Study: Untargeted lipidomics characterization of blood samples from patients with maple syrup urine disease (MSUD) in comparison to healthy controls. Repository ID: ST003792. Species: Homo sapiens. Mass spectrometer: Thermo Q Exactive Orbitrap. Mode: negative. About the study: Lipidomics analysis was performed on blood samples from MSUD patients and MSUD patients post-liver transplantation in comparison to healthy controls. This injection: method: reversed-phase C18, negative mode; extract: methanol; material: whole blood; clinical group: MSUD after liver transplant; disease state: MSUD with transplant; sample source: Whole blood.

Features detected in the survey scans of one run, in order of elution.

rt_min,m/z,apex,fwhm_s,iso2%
4.47,706.636,1.6e4,4,-
4.47,606.449,1.5e4,2,-
4.48,515.390,1.7e4,3,-
4.49,408.191,2.7e4,25,-
4.49,709.563,1.7e4,12,-
4.50,423.162,2.0e4,23,-
4.50,435.202,1.7e4,2,-
4.50,401.130,1.6e4,4,-
4.51,410.162,1.0e5,47,-
4.51,614.563,2.2e4,13,-
4.51,429.286,2.2e4,25,-
4.51,425.110,2.0e4,13,-
4.51,169.050,2.0e4,23,-
4.51,231.124,1.7e4,21,-
4.51,623.345,1.5e4,3,-
4.51,363.252,1.3e4,2,-
4.51,551.033,4.8e4,21,-
4.51,255.247,3.1e4,14,-
4.51,215.165,2.2e4,26,-
4.51,339.221,2.1e4,12,-
4.51,247.119,2.0e4,15,-
4.51,535.359,2.0e4,18,-
4.51,423.421,1.9e4,11,-
4.51,286.969,1.6e4,7,-
4.51,316.979,1.6e4,5,-
4.51,454.399,1.5e4,5,-
4.51,440.152,1.5e4,5,-
4.51,338.188,1.4e4,5,-
4.52,424.178,8.3e4,44,-
4.52,367.232,2.4e4,20,-
4.52,731.013,2.2e4,19,-
4.52,304.237,2.1e4,23,-
4.52,483.152,1.9e4,21,-
4.52,315.254,1.9e4,3,-
4.52,599.380,1.7e4,7,-
4.52,299.114,1.6e4,13,-
4.52,409.405,1.3e4,3,-
4.53,245.895,7.3e4,42,-
4.53,375.166,2.1e4,33,-
4.53,633.036,2.0e4,21,-
4.53,357.193,1.8e4,4,-
4.53,189.076,1.6e4,8,-
4.53,430.871,1.4e4,3,-
4.54,288.996,2.3e4,24,-
4.54,555.221,2.1e4,13,-
4.54,248.080,1.8e4,7,-
4.55,645.327,1.7e4,8,-
4.55,341.146,1.5e4,8,-
4.56,239.096,7.5e4,84,-
4.56,317.161,2.5e4,18,-
4.56,317.124,2.6e4,29,-
4.56,515.390,1.9e4,6,-
4.56,135.044,1.8e4,16,-
4.56,765.528,1.7e4,3,-
4.56,144.044,1.6e4,5,-
4.56,788.546,1.5e4,4,-
4.56,131.034,1.5e4,3,-
4.57,303.109,1.8e4,23,-
4.57,343.140,1.7e4,11,-
4.58,233.103,2.2e4,16,-
4.58,459.226,1.9e4,12,-
4.58,214.153,1.9e4,7,-
4.58,167.070,1.9e4,15,-
4.58,392.309,1.8e4,6,-
4.58,270.216,1.8e4,13,-
4.58,275.114,1.6e4,18,-
4.58,749.532,1.4e4,4,-
4.59,396.146,1.1e5,47,-
4.59,382.131,4.7e4,48,-
4.59,219.087,2.4e4,16,-
4.59,659.343,2.3e4,23,-
4.59,1305.953,2.3e4,10,-
4.59,283.119,1.9e4,19,-
4.59,295.207,1.8e4,8,-
4.59,343.176,1.6e4,6,-
4.59,485.349,2.1e4,8,-
4.59,613.396,1.9e4,8,-
4.60,704.568,1.8e4,2,-
4.60,179.074,1.7e4,4,-
4.60,250.145,1.6e4,4,-
4.60,299.223,1.6e4,3,-
4.60,398.162,1.5e4,3,-
4.61,536.407,1.8e4,6,-
4.61,606.449,1.6e4,3,-
4.61,130.058,1.5e4,3,-
4.62,313.192,2.0e4,14,-
4.62,373.187,1.6e4,6,-
4.62,471.333,1.4e4,5,-
4.63,310.178,2.0e4,4,-
4.63,315.254,1.6e4,3,-
4.63,363.252,1.5e4,9,-
4.63,487.131,1.4e4,3,-
4.63,393.172,1.0e5,37,-
4.63,384.079,2.7e4,33,-
4.63,271.192,1.9e4,4,-
4.64,369.128,9.7e4,47,-
4.64,536.381,3.7e4,46,-
4.64,324.172,1.9e4,6,-
4.64,225.025,1.8e4,30,-
4.64,303.145,1.7e4,20,-
